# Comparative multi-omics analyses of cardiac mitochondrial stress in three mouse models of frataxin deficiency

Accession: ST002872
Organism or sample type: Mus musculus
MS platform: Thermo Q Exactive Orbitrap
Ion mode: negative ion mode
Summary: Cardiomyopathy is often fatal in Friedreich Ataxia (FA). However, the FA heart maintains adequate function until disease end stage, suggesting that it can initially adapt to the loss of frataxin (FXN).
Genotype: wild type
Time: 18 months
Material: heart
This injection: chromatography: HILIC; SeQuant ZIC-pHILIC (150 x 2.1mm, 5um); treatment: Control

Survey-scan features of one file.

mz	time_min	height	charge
197.895	12.87	1.6e5	1
476.958	12.87	8.7e4	-
198.893	12.87	5.1e4	-
162.956	12.87	2.8e4	-
149.061	12.87	2.7e4	-
208.054	12.87	2.7e4	-
168.066	12.87	2.1e4	-
205.035	12.87	2.0e4	-
241.217	12.87	2.0e4	-
629.135	12.90	7.5e4	-
714.165	12.90	4.5e4	-
406.034	12.90	2.6e4	-
76.012	12.90	2.3e4	-
129.970	12.90	1.9e4	-
122.025	12.92	1.9e5	-
96.960	12.92	1.1e5	-
194.900	12.92	7.5e4	-
241.060	12.92	6.5e4	-
356.579	12.92	4.8e4	-
136.033	12.92	3.0e4	-
255.913	12.92	2.6e4	-
161.009	12.92	2.5e4	-
145.087	12.92	1.9e4	-
387.010	12.94	5.6e4	-
119.039	12.94	3.2e4	-
160.976	12.94	2.4e4	-
289.017	12.94	2.2e4	-
289.033	12.96	9.7e4	-
534.803	12.96	6.3e4	-
394.846	12.96	5.6e4	-
474.812	12.96	2.2e4	-
236.903	12.98	8.0e4	-
352.890	12.98	5.7e4	-
414.858	12.98	4.4e4	-
632.780	12.98	3.7e4	-
222.008	12.98	3.1e4	-
458.853	12.98	2.9e4	-
240.018	13.00	1.3e5	-
434.864	13.00	1.2e5	-
532.842	13.00	1.2e5	-
250.003	13.00	6.6e4	-
404.053	13.00	4.4e4	-
330.879	13.00	4.0e4	-
144.045	13.00	2.8e4	-
232.902	13.00	2.4e4	-
296.895	13.00	1.9e4	-
103.004	13.03	2.4e5	-
163.025	13.03	1.1e5	-
172.025	13.03	8.9e4	-
171.030	13.03	7.6e4	-
314.880	13.03	7.2e4	-
630.818	13.03	5.2e4	-
194.906	13.03	4.6e4	-
130.999	13.03	2.4e4	-
154.026	13.03	2.0e4	-
242.991	13.05	1.6e5	-
198.918	13.05	8.9e4	-
412.870	13.05	4.9e4	-
274.872	13.05	4.7e4	-
284.947	13.05	3.6e4	-
264.973	13.05	2.0e4	-
210.008	13.07	1.5e5	-
336.887	13.07	1.1e5	-
127.040	13.07	7.8e4	-
166.018	13.07	6.0e4	-
425.081	13.07	4.0e4	-
252.924	13.07	3.0e4	-
654.764	13.07	2.3e4	-
454.839	13.09	4.8e4	-
134.895	13.09	3.1e4	-
652.800	13.09	2.6e4	-
158.127	13.09	2.3e4	-
192.103	13.09	2.2e4	-
149.990	13.09	2.1e4	-
167.002	13.09	2.1e4	-
125.044	13.09	2.1e4	-
127.004	13.11	6.8e4	-
308.968	13.11	3.9e4	-
177.034	13.11	2.3e4	-
116.043	13.11	2.3e4	-
181.062	13.11	2.2e4	-
238.910	13.11	2.2e4	-
116.972	13.11	2.0e4	-
450.838	13.11	2.0e4	-
117.056	13.13	7.7e4	-
272.947	13.13	6.8e4	-
298.932	13.13	6.5e4	-
260.976	13.13	4.7e4	-
356.861	13.13	3.6e4	-
545.981	13.13	3.4e4	-
554.824	13.13	3.3e4	-
131.046	13.13	3.0e4	-
169.051	13.13	2.6e4	-
155.071	13.13	2.5e4	-
91.029	13.13	2.2e4	-
154.928	13.13	2.2e4	-
192.067	13.13	2.0e4	-
686.123	13.16	7.4e4	1
125.024	13.16	6.0e4	-
161.036	13.16	3.8e4	-
